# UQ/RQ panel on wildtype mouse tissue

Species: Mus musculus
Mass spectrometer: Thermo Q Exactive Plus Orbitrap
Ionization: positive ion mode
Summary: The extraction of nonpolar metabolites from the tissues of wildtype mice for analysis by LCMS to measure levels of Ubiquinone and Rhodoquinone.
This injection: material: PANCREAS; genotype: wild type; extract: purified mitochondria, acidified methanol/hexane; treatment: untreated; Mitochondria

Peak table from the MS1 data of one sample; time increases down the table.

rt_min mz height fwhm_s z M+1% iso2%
2.87 801.553 2.8e4 8 - - -
2.87 709.516 2.3e4 7 - - -
2.87 676.521 2.2e4 12 - - -
2.88 858.586 7.6e4 7 - - -
2.88 650.514 7.0e4 7 - - -
2.88 649.520 6.7e4 8 - - -
2.88 825.569 4.1e4 1 - - -
2.88 726.545 3.9e4 16 1 47 -
2.88 882.596 3.1e4 5 - - -
2.88 603.464 3.0e4 4 - - -
2.88 914.759 2.3e4 21 - - -
2.88 779.566 4.7e4 2 - - -
2.88 725.532 4.4e4 6 - - -
2.88 659.460 3.8e4 6 1 64 -
2.88 875.550 3.4e4 7 - - -
2.88 976.769 2.4e4 13 - - -
2.88 765.549 2.4e4 2 - - -
2.88 799.533 7.0e4 9 - - -
2.88 852.549 2.6e4 2 - - -
2.88 912.757 2.5e4 3 - - -
2.88 819.578 7.6e4 10 - - -
2.88 896.708 7.4e4 7 - - -
2.88 843.525 3.1e4 17 - - -
2.88 723.495 3.1e4 8 - - -
2.88 869.546 2.4e4 11 - - -
2.89 743.562 5.0e4 11 - - -
2.89 843.684 4.0e4 8 - - -
2.89 749.520 2.7e4 8 - - -
2.89 974.751 2.6e4 8 1 80 -
2.89 764.596 7.9e4 6 - - -
2.89 687.417 2.8e4 7 - - -
2.89 849.544 7.7e4 8 - - -
2.89 842.505 5.8e4 16 - - -
2.89 827.568 5.0e4 9 - - -
2.89 780.253 4.1e4 3 - - -
2.89 708.502 2.7e4 15 - - -
2.89 892.678 2.5e4 5 - - -
2.89 655.465 2.2e4 7 1 63 -
2.89 820.530 7.0e4 3 - - -
2.89 740.527 4.7e4 12 1 53 -
2.89 825.546 4.6e4 1 - - -
2.89 674.535 2.7e4 4 - - -
2.90 890.576 3.6e4 2 - - -
2.90 860.612 3.3e4 4 - - -
2.90 932.526 2.3e4 8 - - -
2.90 681.490 2.3e4 9 - - -
2.90 697.474 2.8e4 3 1 61 -
2.90 821.519 3.8e4 3 - - -
2.90 600.503 2.4e4 4 - - -
2.90 855.582 2.6e4 4 - - -
2.90 618.432 2.5e4 7 - - -
2.91 886.757 3.4e4 16 - - -
2.91 942.486 3.4e4 3 - - -
2.91 844.551 2.9e4 2 - - -
2.91 832.245 2.6e4 4 - - -
2.91 708.495 2.5e4 2 - - -
2.91 823.533 8.4e4 9 - - -
2.91 825.545 4.6e4 2 - - -
2.91 875.542 3.0e4 5 - - -
2.91 870.540 2.3e4 2 - - -
2.92 846.530 3.3e4 2 - - -
2.92 784.285 2.7e4 8 - - -
2.92 821.533 3.3e4 3 - - -
2.92 859.534 6.7e4 1 - - -
2.92 842.659 6.2e4 10 - - -
2.92 775.550 3.8e4 3 - - -
2.92 912.555 2.8e4 7 - - -
2.92 916.534 2.5e4 2 - - -
2.93 877.562 4.0e4 14 - - -
2.93 708.497 2.3e4 2 - - -
2.93 933.534 2.4e4 4 - - -
2.93 912.569 3.2e4 55 - - -
2.94 878.576 3.9e4 22 - - -
2.94 900.563 3.3e4 35 - - -
2.94 860.491 3.1e4 1 - - -
2.94 862.537 3.1e4 3 - - -
2.94 784.885 2.7e4 2 - - -
2.94 916.529 3.2e4 10 - - -
2.94 877.572 2.9e4 1 - - -
2.95 764.621 7.0e4 1 - - -
2.95 824.560 4.0e4 1 - - -
2.95 928.583 2.7e4 9 - - -
2.95 820.587 3.6e4 5 - - -
2.95 774.620 3.3e4 4 - - -
2.95 645.519 2.6e4 5 - - -
2.95 861.507 2.4e4 2 - - -
2.95 721.565 2.2e4 6 - - -
2.95 884.523 2.1e4 4 - - -
2.95 859.525 7.6e4 59 - - -
2.95 630.543 5.5e4 1 - - -
2.96 858.511 8.0e4 54 - - -
2.96 882.618 3.0e4 4 - - -
2.96 864.531 2.4e4 2 - - -
2.96 815.545 4.6e4 23 - - -
2.96 740.521 3.0e4 2 - - -
2.96 943.492 2.7e4 14 - - -
2.96 860.503 4.2e4 1 - - -
2.96 882.595 2.8e4 1 - - -
2.97 861.523 2.5e4 1 - - -
2.97 834.238 2.1e4 5 - - -
2.97 758.343 2.5e4 3 - - -
2.97 839.560 4.7e4 1 - - -
2.97 942.485 3.0e4 38 - - -
2.97 908.614 2.4e4 1 - - -
2.98 931.514 3.6e4 52 - - -
2.98 927.518 2.1e4 60 - - -
2.98 749.529 2.2e4 7 - - -
3.00 881.616 2.8e4 20 - - -
3.00 834.251 2.5e4 35 - - -
3.00 828.521 3.4e4 12 - - -
3.03 844.623 2.3e4 6 - - -
3.06 928.608 2.4e4 4 - - -
3.08 630.551 7.5e4 64 - - -
3.08 884.520 2.4e4 6 - - -
3.08 944.487 2.4e4 47 - - -
3.09 865.582 3.0e4 9 - - -
3.09 842.539 2.8e4 10 - - -
3.09 957.524 2.6e4 26 - - -
3.13 749.513 2.7e4 4 - - -
3.13 600.505 2.5e4 5 - - -
3.13 881.592 2.4e4 4 - - -
3.16 820.583 2.6e4 8 - - -
3.17 748.607 3.9e4 37 - - -
3.19 748.627 4.5e4 5 1 38 -
3.19 830.556 3.7e4 16 - - -
3.20 854.573 2.3e4 4 - - -
3.21 856.591 2.7e4 8 - - -
3.21 942.495 2.2e4 7 - - -
3.22 882.629 2.8e4 5 - - -
3.24 943.486 2.4e4 39 - - -
3.24 802.514 2.3e4 6 - - -
3.24 749.530 2.1e4 12 - - -
3.25 882.598 2.6e4 8 - - -
3.26 798.590 2.6e4 12 - - -
3.27 842.519 3.1e4 13 - - -
3.27 865.576 3.0e4 53 - - -
3.27 884.521 2.3e4 6 - - -
3.32 860.515 4.7e4 54 - - -
3.34 844.611 2.6e4 6 1 50 -
3.37 861.525 3.0e4 30 - - -
3.37 749.511 2.4e4 20 - - -
3.39 820.586 2.2e4 13 - - -
3.41 842.538 2.9e4 22 - - -
3.44 758.229 6.0e4 30 - - -
3.44 798.611 2.7e4 21 - - -
3.49 864.555 3.3e4 54 - - -
3.50 832.247 3.4e4 70 - - -
3.50 861.534 2.5e4 9 - - -
3.53 708.505 3.7e4 53 - - -
3.55 861.524 3.0e4 8 - - -
3.56 881.586 2.5e4 6 - - -
3.60 882.623 3.1e4 7 - - -
3.62 856.581 2.3e4 15 - - -
3.63 884.523 2.2e4 17 - - -
3.65 833.586 2.4e4 4 - - -
3.65 820.586 2.1e4 14 - - -
3.72 834.255 2.3e4 17 - - -
3.77 842.536 2.5e4 11 - - -
3.78 865.570 3.1e4 7 - - -
3.79 759.214 4.6e4 61 - - -
3.79 874.503 2.3e4 3 - - -
3.80 884.512 2.2e4 4 - - -
3.81 815.553 4.9e4 36 - - -
3.82 606.551 7.9e4 207 1 26 -
3.83 862.534 3.0e4 56 - - -
3.83 861.530 2.9e4 12 - - -
3.83 844.617 2.9e4 33 - - -
3.84 877.560 3.8e4 65 - - -
3.84 631.557 3.3e4 62 - - -
3.84 833.244 2.8e4 71 - - -
3.86 858.527 6.9e4 2 - - -
3.86 890.589 4.6e4 62 1 43 -
3.86 655.567 4.0e4 71 - - -
3.86 878.574 3.3e4 43 - - -
3.86 874.534 2.7e4 5 - - -
3.86 693.445 2.1e4 6 - - -
3.87 885.547 6.8e4 73 - - -
3.87 903.570 4.4e4 5 - - -
3.88 779.578 5.1e4 6 - - -
3.88 928.578 2.6e4 48 - - -
3.89 758.210 5.6e4 17 - - -
3.90 634.539 4.8e4 5 - - -
3.90 672.523 3.1e4 5 - - -
3.90 717.538 2.5e4 6 - - -
3.91 758.798 7.6e4 10 - - -
3.91 799.559 3.0e4 7 - - -
3.91 654.551 2.9e4 18 - - -
3.91 727.533 2.1e4 5 - - -
3.92 731.594 7.2e4 3 - - -
3.92 976.775 7.2e4 7 - - -
3.92 784.283 6.3e4 9 - - -
3.92 820.597 5.8e4 8 - - -
3.92 876.724 5.8e4 9 - - -
3.92 858.734 5.2e4 10 1 80 -
3.92 872.712 4.4e4 4 - - -
3.92 801.662 4.3e4 3 - - -
3.92 910.757 3.9e4 5 - - -
3.92 827.570 3.6e4 8 - - -
3.92 888.750 2.5e4 4 - - -
3.92 871.709 2.3e4 8 - - -
